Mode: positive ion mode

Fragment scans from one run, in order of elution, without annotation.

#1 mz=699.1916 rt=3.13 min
ions = [
    (73.0309,117),
    (80.0569,129),
    (87.0468,145),
    (89.0624,611),
    (102.0705,314),
    (117.0942,67),
    (124.0840,377),
    (131.0736,71),
    (133.0895,1000),
    (134.0931,63),
    (146.0977,183),
    (155.1032,133),
    (177.1169,409),
    (221.1440,69)
]

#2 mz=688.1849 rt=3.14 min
ions = [
    (73.0307,124),
    (80.0569,133),
    (87.0466,149),
    (89.0622,663),
    (102.0705,371),
    (124.0839,397),
    (131.0737,66),
    (133.0895,1000),
    (134.0936,65),
    (146.0975,185),
    (155.1031,128),
    (168.1117,60),
    (177.1168,413),
    (221.1442,72)
]

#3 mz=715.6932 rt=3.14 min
ions = [
    (73.0308,124),
    (80.0570,134),
    (87.0468,143),
    (89.0624,682),
    (102.0704,359),
    (124.0840,380),
    (131.0735,72),
    (133.0893,1000),
    (144.0807,133),
    (146.0973,208),
    (155.1031,95),
    (166.0945,95),
    (177.1168,450),
    (221.1440,100)
]

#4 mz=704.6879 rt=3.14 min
ions = [
    (73.0307,132),
    (80.0568,181),
    (87.0467,142),
    (89.0623,665),
    (102.0705,340),
    (124.0837,406),
    (133.0895,1000),
    (144.0807,122),
    (146.0976,180),
    (155.1032,110),
    (166.0945,77),
    (168.1112,80),
    (177.1169,439),
    (221.1443,97)
]

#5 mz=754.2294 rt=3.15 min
ions = [
    (73.0312,123),
    (80.0573,122),
    (87.0471,161),
    (89.0628,612),
    (102.0709,319),
    (117.0948,68),
    (124.0845,373),
    (131.0741,78),
    (133.0901,1000),
    (146.0983,194),
    (155.1038,136),
    (168.1121,64),
    (177.1176,440),
    (221.1452,85)
]

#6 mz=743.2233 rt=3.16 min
ions = [
    (73.0314,113),
    (80.0574,118),
    (87.0472,140),
    (89.0628,588),
    (102.0709,337),
    (117.0947,68),
    (124.0845,395),
    (131.0745,73),
    (133.0901,1000),
    (146.0986,195),
    (155.1039,141),
    (168.1119,64),
    (177.1176,409),
    (221.1451,79)
]

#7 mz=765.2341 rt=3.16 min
ions = [
    (73.0312,104),
    (80.0574,111),
    (87.0471,142),
    (89.0627,575),
    (102.0709,322),
    (117.0946,68),
    (124.0846,375),
    (131.0742,75),
    (133.0900,1000),
    (146.0983,219),
    (155.1038,144),
    (168.1120,72),
    (177.1177,438),
    (221.1453,93)
]

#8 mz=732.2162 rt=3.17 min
ions = [
    (73.0309,119),
    (80.0575,134),
    (87.0468,139),
    (89.0626,521),
    (102.0708,317),
    (124.0844,363),
    (131.0742,67),
    (133.0900,1000),
    (134.0932,68),
    (146.0983,196),
    (155.1040,127),
    (168.1121,77),
    (177.1177,396),
    (221.1451,80)
]

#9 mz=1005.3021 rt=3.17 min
ions = [
    (87.0472,128),
    (89.0628,452),
    (102.0707,175),
    (117.0950,86),
    (124.0846,270),
    (131.0744,101),
    (133.0900,1000),
    (134.0935,81),
    (146.0981,167),
    (155.1035,144),
    (168.1123,85),
    (175.1018,92),
    (177.1177,561),
    (221.1449,157)
]

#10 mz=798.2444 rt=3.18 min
ions = [
    (73.0301,101),
    (80.0561,113),
    (87.0457,152),
    (89.0614,580),
    (102.0693,306),
    (117.0930,78),
    (124.0825,372),
    (131.0720,77),
    (133.0879,1000),
    (146.0960,213),
    (155.1013,144),
    (168.1094,79),
    (177.1146,444),
    (221.1417,97)
]

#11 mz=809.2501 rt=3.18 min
ions = [
    (73.0300,94),
    (80.0561,101),
    (87.0456,147),
    (89.0613,539),
    (102.0693,291),
    (124.0825,368),
    (131.0721,82),
    (133.0878,1000),
    (146.0959,220),
    (155.1012,156),
    (168.1093,77),
    (175.0986,69),
    (177.1147,459),
    (221.1418,98)
]

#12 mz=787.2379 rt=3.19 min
ions = [
    (73.0298,84),
    (80.0562,117),
    (87.0456,136),
    (89.0614,553),
    (102.0691,317),
    (117.0927,73),
    (124.0825,379),
    (131.0723,70),
    (133.0879,1000),
    (146.0959,214),
    (155.1012,148),
    (168.1091,74),
    (177.1148,441),
    (221.1415,84)
]

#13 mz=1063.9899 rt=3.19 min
ions = [
    (87.0458,123),
    (89.0614,469),
    (102.0693,161),
    (117.0926,88),
    (124.0824,216),
    (131.0724,104),
    (133.0879,1000),
    (146.0959,170),
    (155.1012,134),
    (168.1094,77),
    (175.0989,107),
    (177.1149,511),
    (199.1283,78),
    (221.1421,154)
]

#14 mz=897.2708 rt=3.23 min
ions = [
    (80.0532,80),
    (87.0425,161),
    (89.0580,541),
    (102.0654,254),
    (117.0886,78),
    (124.0778,327),
    (131.0672,94),
    (133.0829,1000),
    (146.0906,211),
    (155.0954,143),
    (168.1031,98),
    (175.0920,81),
    (177.1082,484),
    (221.1336,118)
]

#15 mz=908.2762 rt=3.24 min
ions = [
    (80.0531,69),
    (87.0424,136),
    (89.0580,481),
    (102.0654,232),
    (117.0884,74),
    (124.0779,313),
    (131.0671,86),
    (133.0830,1000),
    (146.0904,213),
    (155.0954,132),
    (168.1031,94),
    (175.0922,80),
    (177.1081,488),
    (221.1334,127)
]

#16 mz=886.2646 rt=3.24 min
ions = [
    (80.0532,83),
    (87.0426,141),
    (89.0580,504),
    (102.0655,267),
    (117.0883,78),
    (124.0779,328),
    (131.0675,86),
    (133.0829,1000),
    (146.0905,206),
    (155.0955,146),
    (168.1029,95),
    (175.0923,74),
    (177.1081,497),
    (221.1335,122)
]

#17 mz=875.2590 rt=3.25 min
ions = [
    (73.0271,76),
    (80.0531,74),
    (87.0425,136),
    (89.0581,523),
    (102.0655,261),
    (117.0881,78),
    (124.0778,345),
    (131.0672,81),
    (133.0829,1000),
    (146.0908,228),
    (155.0954,139),
    (168.1032,108),
    (177.1081,484),
    (221.1341,98)
]

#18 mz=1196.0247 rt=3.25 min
ions = [
    (87.0423,144),
    (89.0579,492),
    (102.0653,114),
    (117.0882,102),
    (124.0775,198),
    (131.0673,98),
    (133.0827,1000),
    (146.0901,132),
    (155.0953,82),
    (168.1031,68),
    (175.0921,132),
    (177.1080,522),
    (199.1209,71),
    (221.1332,145)
]

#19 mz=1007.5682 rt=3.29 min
ions = [
    (87.0415,137),
    (89.0570,518),
    (102.0643,172),
    (117.0871,97),
    (124.0765,241),
    (131.0657,89),
    (133.0814,1000),
    (144.0718,112),
    (146.0886,184),
    (155.0937,105),
    (166.0844,127),
    (168.1007,90),
    (177.1062,495),
    (221.1310,147)
]

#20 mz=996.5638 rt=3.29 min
ions = [
    (87.0416,139),
    (89.0571,474),
    (102.0645,150),
    (117.0873,102),
    (124.0765,209),
    (131.0656,93),
    (133.0814,1000),
    (144.0719,124),
    (146.0888,163),
    (155.0938,103),
    (166.0840,112),
    (168.1012,109),
    (177.1060,538),
    (221.1314,149)
]

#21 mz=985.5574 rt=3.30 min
ions = [
    (87.0414,138),
    (89.0569,521),
    (102.0642,198),
    (124.0766,244),
    (131.0660,99),
    (133.0812,1000),
    (144.0720,145),
    (146.0883,195),
    (155.0934,99),
    (166.0845,126),
    (168.1012,106),
    (175.0899,94),
    (177.1056,506),
    (221.1313,145)
]

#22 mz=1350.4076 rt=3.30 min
ions = [
    (87.0409,74),
    (89.0567,313),
    (131.0659,90),
    (133.0815,617),
    (144.0722,78),
    (159.0952,64),
    (166.0849,134),
    (175.0901,78),
    (177.1060,396),
    (188.0961,70),
    (221.1315,89),
    (265.1553,64),
    (1348.7423,69),
    (1350.4000,1000)
]

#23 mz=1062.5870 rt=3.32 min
ions = [
    (87.0413,125),
    (89.0569,413),
    (102.0643,126),
    (124.0769,188),
    (133.0814,938),
    (144.0718,152),
    (146.0885,146),
    (155.0940,103),
    (166.0844,193),
    (175.0902,107),
    (177.1057,480),
    (188.0974,105),
    (221.1306,135),
    (1062.5725,1000)
]

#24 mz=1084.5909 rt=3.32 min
ions = [
    (87.0415,89),
    (89.0570,320),
    (117.0865,81),
    (124.0768,141),
    (133.0814,733),
    (144.0715,135),
    (146.0891,96),
    (166.0842,170),
    (177.1060,444),
    (188.0968,109),
    (221.1312,121),
    (232.1201,80),
    (1083.0846,89),
    (1084.5839,1000)
]

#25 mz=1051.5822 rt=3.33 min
ions = [
    (87.0408,144),
    (89.0569,612),
    (102.0645,129),
    (117.0873,96),
    (124.0766,260),
    (131.0646,108),
    (133.0810,1000),
    (144.0717,235),
    (146.0888,140),
    (166.0842,153),
    (177.1062,465),
    (188.0956,173),
    (221.1294,132),
    (1050.0631,93)
]

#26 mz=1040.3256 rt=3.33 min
ions = [
    (89.0568,450),
    (102.0643,145),
    (117.0868,129),
    (124.0759,194),
    (133.0810,1000),
    (144.0707,143),
    (146.0891,170),
    (166.0849,169),
    (177.1059,476),
    (188.0966,122),
    (221.1290,162),
    (421.2940,159),
    (439.3057,189),
    (1038.8108,108)
]

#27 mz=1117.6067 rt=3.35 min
ions = [
    (89.0564,342),
    (124.0767,109),
    (133.0810,769),
    (144.0706,181),
    (166.0841,133),
    (177.1046,401),
    (188.0953,115),
    (210.1076,156),
    (221.1321,114),
    (1114.9352,309),
    (1115.2622,395),
    (1115.5946,477),
    (1115.9288,252),
    (1117.5980,1000)
]

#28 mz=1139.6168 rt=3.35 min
ions = [
    (87.0415,72),
    (89.0562,332),
    (102.0632,101),
    (124.0760,79),
    (133.0809,891),
    (144.0709,252),
    (146.0880,124),
    (157.0782,79),
    (166.0832,126),
    (177.1052,375),
    (210.1062,93),
    (221.1337,159),
    (232.1206,85),
    (1139.6068,1000)
]

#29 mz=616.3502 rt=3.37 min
ions = [
    (73.0273,216),
    (80.0530,177),
    (87.0425,177),
    (89.0580,811),
    (102.0654,348),
    (124.0779,356),
    (133.0829,1000),
    (144.0737,274),
    (146.0904,203),
    (166.0862,196),
    (177.1080,516),
    (188.0987,139),
    (221.1329,113),
    (613.3268,137)
]

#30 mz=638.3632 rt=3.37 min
ions = [
    (73.0273,196),
    (80.0530,135),
    (87.0425,169),
    (89.0580,692),
    (102.0655,359),
    (124.0781,376),
    (133.0829,1000),
    (144.0737,262),
    (146.0908,209),
    (166.0862,214),
    (177.1080,520),
    (188.0986,129),
    (221.1340,127),
    (635.3387,143)
]
